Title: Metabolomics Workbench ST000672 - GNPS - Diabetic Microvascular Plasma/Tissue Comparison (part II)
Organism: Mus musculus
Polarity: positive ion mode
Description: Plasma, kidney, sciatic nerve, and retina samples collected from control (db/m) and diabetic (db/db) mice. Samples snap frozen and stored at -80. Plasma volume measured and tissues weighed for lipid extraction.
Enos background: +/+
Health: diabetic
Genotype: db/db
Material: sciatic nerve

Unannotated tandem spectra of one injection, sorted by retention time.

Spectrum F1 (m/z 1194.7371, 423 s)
[mass=289.150;height=6  mass=614.330;height=4  mass=803.404;height=4  mass=887.573;height=3  mass=937.106;height=5  mass=993.648;height=5  mass=1050.188;height=7  mass=1087.335;height=6  mass=1087.671;height=5  mass=1120.358;height=25  mass=1120.692;height=31  mass=1123.725;height=6  mass=1139.703;height=5  mass=1173.254;height=8  mass=1173.759;height=4  mass=1177.712;height=9  mass=1178.042;height=7  mass=1183.382;height=85  mass=1183.718;height=100  mass=1189.059;height=13  mass=1189.394;height=17  mass=1194.735;height=8]

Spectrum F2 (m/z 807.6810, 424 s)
[mass=184.075;height=4  mass=262.254;height=9  mass=263.257;height=5  mass=264.269;height=8  mass=265.272;height=5  mass=597.578;height=2  mass=608.573;height=3  mass=609.578;height=13  mass=611.593;height=2  mass=626.583;height=7  mass=627.589;height=39  mass=644.600;height=1  mass=645.599;height=6  mass=666.556;height=2  mass=749.587;height=2  mass=789.642;height=100]

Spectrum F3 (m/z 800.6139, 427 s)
[mass=184.073;height=8  mass=264.269;height=4  mass=265.269;height=4  mass=337.276;height=2  mass=339.289;height=29  mass=341.305;height=2  mass=590.573;height=2  mass=600.576;height=2  mass=601.571;height=5  mass=602.576;height=12  mass=603.533;height=30  mass=604.598;height=2  mass=618.587;height=3  mass=619.584;height=5  mass=620.589;height=18  mass=621.542;height=11  mass=638.606;height=9  mass=740.488;height=31  mass=780.632;height=1  mass=781.638;height=2  mass=782.639;height=59  mass=800.625;height=100]

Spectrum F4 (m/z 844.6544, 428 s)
[mass=184.074;height=6  mass=659.596;height=100  mass=786.599;height=36]

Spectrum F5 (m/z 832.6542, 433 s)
[mass=184.073;height=11  mass=264.269;height=11  mass=282.280;height=2  mass=633.591;height=1  mass=634.588;height=8  mass=636.595;height=1  mass=647.594;height=45  mass=652.602;height=26  mass=670.612;height=2  mass=670.638;height=1  mass=691.569;height=1  mass=731.560;height=2  mass=745.589;height=2  mass=772.493;height=1  mass=774.600;height=58  mass=814.650;height=67  mass=832.642;height=100]

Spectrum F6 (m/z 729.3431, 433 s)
[mass=121.102;height=2  mass=135.118;height=3  mass=265.253;height=4  mass=266.256;height=3  mass=292.300;height=7  mass=293.303;height=6  mass=305.285;height=5  mass=306.288;height=5  mass=308.295;height=3  mass=339.289;height=100  mass=340.293;height=81  mass=390.276;height=87  mass=391.280;height=79  mass=462.298;height=14  mass=463.301;height=15  mass=464.314;height=4  mass=465.316;height=5  mass=570.530;height=4  mass=587.539;height=14  mass=588.542;height=82  mass=711.550;height=15  mass=727.230;height=6]

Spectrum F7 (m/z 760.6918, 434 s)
[mass=86.098;height=2  mass=125.000;height=5  mass=184.074;height=100  mass=185.077;height=23  mass=742.630;height=8  mass=758.196;height=6]

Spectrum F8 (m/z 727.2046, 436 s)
[mass=339.286;height=100  mass=340.279;height=2  mass=340.287;height=11  mass=340.295;height=7  mass=388.252;height=19  mass=390.265;height=10  mass=390.281;height=35  mass=390.297;height=28  mass=444.293;height=51  mass=462.286;height=6  mass=586.530;height=15  mass=587.528;height=20  mass=587.552;height=10  mass=709.557;height=14  mass=710.558;height=14]

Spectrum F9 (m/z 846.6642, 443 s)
[mass=184.073;height=4  mass=352.285;height=1  mass=661.610;height=100  mass=788.613;height=35]

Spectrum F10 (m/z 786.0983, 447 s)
[mass=86.099;height=1  mass=125.001;height=3  mass=184.074;height=100  mass=185.077;height=2  mass=262.253;height=2  mass=263.258;height=1  mass=264.267;height=2  mass=340.293;height=1  mass=588.570;height=4  mass=604.595;height=2  mass=605.605;height=11  mass=606.577;height=6  mass=622.609;height=2  mass=623.613;height=10  mass=624.619;height=2  mass=767.646;height=10  mass=768.632;height=17]

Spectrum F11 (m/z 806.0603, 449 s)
[mass=184.073;height=100  mass=295.323;height=7  mass=383.313;height=6  mass=387.307;height=7  mass=390.274;height=15  mass=392.292;height=47  mass=393.301;height=50  mass=413.304;height=77  mass=414.309;height=97  mass=415.309;height=22  mass=417.337;height=25  mass=537.319;height=7  mass=620.603;height=44  mass=626.597;height=10  mass=638.605;height=17  mass=643.625;height=7  mass=663.582;height=6  mass=664.577;height=58  mass=665.590;height=32  mass=690.640;height=13  mass=747.618;height=32  mass=748.607;height=19]

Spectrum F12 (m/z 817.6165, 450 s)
[mass=184.073;height=7  mass=185.077;height=3  mass=186.077;height=1  mass=264.268;height=4  mass=282.280;height=2  mass=356.353;height=2  mass=590.584;height=2  mass=602.581;height=16  mass=604.603;height=1  mass=620.596;height=61  mass=638.607;height=100  mass=730.574;height=2  mass=782.648;height=39  mass=800.659;height=98]
